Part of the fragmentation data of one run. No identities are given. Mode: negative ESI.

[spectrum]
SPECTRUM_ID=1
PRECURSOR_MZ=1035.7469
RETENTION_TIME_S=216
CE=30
peak_mz      rel. int.
1035.722     28
1035.765     100

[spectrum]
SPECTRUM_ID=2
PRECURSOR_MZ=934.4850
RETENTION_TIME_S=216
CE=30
peak_mz      rel. int.
477.221      6
814.461      10
817.417      31
874.470      100
874.507      16
874.574      18
890.443      8
890.467      7
916.842      7
934.477      7

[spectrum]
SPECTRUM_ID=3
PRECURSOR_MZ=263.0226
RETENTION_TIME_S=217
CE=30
peak_mz      rel. int.
59.015       17
61.991       18
98.957       100
159.011      6
163.063      11
181.071      18
203.010      6
222.967      40
222.981      20
263.021      22

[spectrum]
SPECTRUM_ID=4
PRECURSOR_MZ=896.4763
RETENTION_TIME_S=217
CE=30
peak_mz      rel. int.
415.131      22
415.158      16
896.477      100

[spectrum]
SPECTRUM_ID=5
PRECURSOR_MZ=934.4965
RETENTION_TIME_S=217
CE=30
peak_mz      rel. int.
817.421      37
874.472      100
890.435      8

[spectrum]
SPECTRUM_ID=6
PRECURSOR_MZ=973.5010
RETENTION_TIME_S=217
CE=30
peak_mz      rel. int.
856.437      93
897.433      6
900.443      12
929.464      100
929.504      24
955.494      31
973.506      84

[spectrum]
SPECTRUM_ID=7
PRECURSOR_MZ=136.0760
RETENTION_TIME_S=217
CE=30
peak_mz      rel. int.
106.046      100

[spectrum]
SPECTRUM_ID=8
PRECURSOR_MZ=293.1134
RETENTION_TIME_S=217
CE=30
peak_mz      rel. int.
61.989       10
112.984      18
119.054      9
180.057      11
207.107      85
221.160      100
232.923      77

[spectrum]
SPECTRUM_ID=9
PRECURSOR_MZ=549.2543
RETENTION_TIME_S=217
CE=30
peak_mz      rel. int.
101.027      19
161.045      5
549.250      100

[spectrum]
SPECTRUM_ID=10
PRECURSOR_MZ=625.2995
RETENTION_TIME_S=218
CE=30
peak_mz      rel. int.
61.988       4
397.130      17
538.169      13
581.266      100
625.304      93

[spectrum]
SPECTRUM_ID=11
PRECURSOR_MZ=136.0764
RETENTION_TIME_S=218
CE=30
peak_mz      rel. int.
106.041      100

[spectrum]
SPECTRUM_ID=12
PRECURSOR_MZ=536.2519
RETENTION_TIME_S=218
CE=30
peak_mz      rel. int.
61.990       2
536.259      100

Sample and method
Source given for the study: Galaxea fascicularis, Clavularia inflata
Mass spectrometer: ABI Sciex 6600 TripleTOF
Material: whole coral holobiont
Method: HILIC, negative mode
Treatment: heat stress (33 °C)
Time: 72 h
This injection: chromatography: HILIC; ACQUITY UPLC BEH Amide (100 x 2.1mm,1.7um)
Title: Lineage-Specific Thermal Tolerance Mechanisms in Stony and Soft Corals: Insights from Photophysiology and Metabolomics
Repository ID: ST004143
